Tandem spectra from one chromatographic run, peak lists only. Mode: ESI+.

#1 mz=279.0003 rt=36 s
strong (33-100%): 96.9220, 98.9191. medium (8-33%): 277.0916. weak (0-8%): 205.0665, 223.0675.

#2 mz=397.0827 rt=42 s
strong (33-100%): 157.0341, 205.0554, 223.0657, 291.0913. medium (8-33%): 101.0088, 119.0184, 139.0240, 143.0179, 161.0289, 163.0447, 175.0452, 206.0575, 207.0540, 224.0690, 225.0632, 241.0767, 265.0764, 291.0412, 292.0946, 293.0743, 317.0706, 335.0828.

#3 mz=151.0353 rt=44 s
strong (33-100%): 82.0137, 86.9927, 105.0033, 110.0083, 128.0189. medium (8-33%): 87.9941, 88.9897, 96.9883, 100.0238, 106.0042, 111.0081, 118.0352, 123.0144, 129.0201, 146.0302. weak (0-8%): 84.0135, 101.0272, 107.0011, 110.9755, 130.0149, 135.0304, 147.0336.

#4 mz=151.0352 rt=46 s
strong (33-100%): 82.0140, 86.9931, 100.0249, 105.0034, 110.0084, 128.0188. medium (8-33%): 84.0123, 87.9943, 88.9900, 96.9879, 98.9747, 106.0071, 107.0019, 111.0102, 118.0342, 123.0145, 129.0210, 146.0298. weak (0-8%): 83.0138, 97.9914, 130.0175, 135.0288.

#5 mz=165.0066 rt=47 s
strong (33-100%): 84.9601. medium (8-33%): 102.9699, 103.0055, 119.0187, 137.0121. weak (0-8%): 98.9762, 100.0255, 100.9528, 103.9769, 120.9838, 138.9621, 140.0027, 155.0220, 156.0203, 156.9735.

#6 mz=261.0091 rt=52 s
strong (33-100%): 99.0291, 117.0397, 119.0191, 127.0239, 135.0501, 143.0188, 145.0341, 161.0285, 163.0442, 171.0136, 189.0244. medium (8-33%): 86.9935, 101.0089, 105.0034, 109.0134, 125.0082, 137.0258, 143.1171, 147.0139, 153.0018, 165.0243, 199.0071.

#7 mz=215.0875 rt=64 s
strong (33-100%): 98.0453, 114.0401, 132.0505, 150.0610, 160.0453. medium (8-33%): 133.0524, 134.0487, 142.0347, 147.0380, 151.0621, 152.0593, 178.0559. weak (0-8%): 99.0467, 115.0415, 116.0380, 121.0642, 129.0269, 129.9940, 143.0372, 161.0469, 162.0432, 165.0490.

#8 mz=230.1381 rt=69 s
strong (33-100%): 84.9605, 112.1117, 158.0125. medium (8-33%): 84.0815, 102.9711, 113.1178, 154.0797, 176.0229, 230.1366. weak (0-8%): 98.9752, 132.0520, 142.0190, 147.0099, 150.0617.

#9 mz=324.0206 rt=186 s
strong (33-100%): 212.0142, 226.0296, 227.0364. medium (8-33%): 149.0071, 151.0621, 161.0235, 165.0024, 167.0168. weak (0-8%): 150.0556, 166.0076, 179.0339, 181.0304, 198.0680, 209.0278, 213.0136, 228.0370, 229.0342, 307.0014.

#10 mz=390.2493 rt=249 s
strong (33-100%): 390.2480. medium (8-33%): 236.1494. weak (0-8%): 100.1130, 109.1018, 144.1015, 162.1121.

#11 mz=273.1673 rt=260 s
strong (33-100%): 273.1669. medium (8-33%): 271.1518. weak (0-8%): 84.0817.

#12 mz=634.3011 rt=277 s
strong (33-100%): 291.1955. medium (8-33%): 162.0210, 179.0486, 233.0587, 273.1848, 292.1985, 308.0915. weak (0-8%): 117.0701, 119.0839, 145.0604, 159.1203, 177.0353, 193.1243, 211.1340, 223.1326, 234.0616, 245.0655, 249.1505, 274.1896, 309.0912, 310.0850, 487.2422.

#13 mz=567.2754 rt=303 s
strong (33-100%): 567.2758. weak (0-8%): 201.0352, 203.0530, 236.1487, 259.0800, 331.1017, 334.1856, 400.1714, 401.1751, 405.2359, 406.2291, 534.3405, 552.3547, 554.3643, 564.3350, 565.2631.

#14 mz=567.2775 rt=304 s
strong (33-100%): 567.2778. weak (0-8%): 144.1005, 181.0848, 184.0336, 185.0420, 201.0362, 203.0511, 221.1156, 236.1489, 259.0775, 275.0718, 331.0998, 345.1173, 400.1786, 401.1790, 405.2279, 433.1795, 534.3400, 550.3281, 552.3547, 554.3743, 565.2660.

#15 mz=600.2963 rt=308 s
strong (33-100%): 384.1725, 453.2443. medium (8-33%): 231.0436, 270.1024, 275.2014, 282.1542, 350.2170, 368.2257, 385.1783, 454.2435, 525.2611, 600.2995. weak (0-8%): 105.0708, 129.1012, 187.1082, 264.1430, 271.1143, 283.1623, 333.1821, 455.2466, 456.2441, 567.2740.

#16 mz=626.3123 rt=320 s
strong (33-100%): 623.0330. medium (8-33%): 479.2570, 541.0096, 624.0355. weak (0-8%): 231.0419, 269.9368, 354.9582, 376.2317, 394.2459, 456.9883, 477.9964, 479.0030, 480.2593, 481.2585, 540.0004, 542.0104, 551.2784, 559.0181, 569.2970, 622.0207.

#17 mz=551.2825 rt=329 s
strong (33-100%): 549.2669, 551.2820. medium (8-33%): 236.1501, 534.3422, 536.3546. weak (0-8%): 95.0862, 119.0868, 144.1044, 157.1000, 159.1075, 160.0990, 164.9221, 203.0544, 290.1617, 369.2651, 384.2405, 414.2564, 465.2798, 512.3560, 518.3528, 537.3584, 538.3765.

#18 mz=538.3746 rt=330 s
strong (33-100%): 520.3635, 521.3664. medium (8-33%): 236.1488, 518.3489, 538.3741. weak (0-8%): 100.1119, 144.1028, 218.1388, 290.1592, 433.2911, 519.3523, 522.3685, 536.3582.

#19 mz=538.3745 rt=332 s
strong (33-100%): 520.3640, 521.3667. medium (8-33%): 236.1489, 538.3734. weak (0-8%): 100.1127, 144.1028, 290.1595, 518.3483, 522.3692, 536.3602.

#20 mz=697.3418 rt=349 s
strong (33-100%): 697.3408. medium (8-33%): 535.2872. weak (0-8%): 331.1893, 353.1651, 421.1312, 536.2910, 695.3235.

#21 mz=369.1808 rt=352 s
strong (33-100%): 333.2040. medium (8-33%): 334.2052, 369.1795. weak (0-8%): 145.0645, 185.0735, 275.1604.

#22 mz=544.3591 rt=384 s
strong (33-100%): 184.0730, 441.2952. medium (8-33%): 167.9787, 442.3011, 485.2054, 486.2054, 542.4080. weak (0-8%): 185.0747, 211.2062, 443.3007, 485.2904, 487.2808, 524.3911.

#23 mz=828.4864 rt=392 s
strong (33-100%): 828.4863. weak (0-8%): 306.1678, 307.1735, 376.2462, 513.3036, 514.3061, 545.3081, 546.3074, 606.3613, 607.3662, 796.4610.

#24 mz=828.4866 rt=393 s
strong (33-100%): 828.4860. medium (8-33%): 606.3613. weak (0-8%): 184.0742, 306.1695, 320.1852, 376.2456, 377.2490, 513.3004, 545.3052, 607.3630, 608.3796, 796.4666, 810.4714.

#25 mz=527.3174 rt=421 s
strong (33-100%): 527.3170. medium (8-33%): 100.1123, 236.1469, 524.3919. weak (0-8%): 525.2752.

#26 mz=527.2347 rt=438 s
strong (33-100%): 198.9748, 435.1887. medium (8-33%): 184.0721, 436.1898, 437.1991, 527.2360. weak (0-8%): 216.9826, 525.3080, 525.4007.

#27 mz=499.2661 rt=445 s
strong (33-100%): 499.2665. medium (8-33%): 236.1493. weak (0-8%): 497.3613.

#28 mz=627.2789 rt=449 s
strong (33-100%): 627.2785. medium (8-33%): 624.0317. weak (0-8%): 228.9781, 270.9850, 288.9988, 321.1843, 345.0234, 346.0209, 625.0307.

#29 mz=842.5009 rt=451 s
strong (33-100%): 842.5035. medium (8-33%): 606.3592. weak (0-8%): 184.0712, 376.2451, 529.2485, 607.3624.

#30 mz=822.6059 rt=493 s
strong (33-100%): 822.6061. weak (0-8%): 184.0725, 736.5756, 737.5753, 738.5783, 820.5887.

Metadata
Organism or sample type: Sargassum
Acquired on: maXis
Preparation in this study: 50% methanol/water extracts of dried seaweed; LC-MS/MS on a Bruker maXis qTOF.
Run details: material: seaweed thallus; extract: 50% methanol/water
Study: Macroalgae samples from Kona, HI
Keywords: seaweed, macroalgae
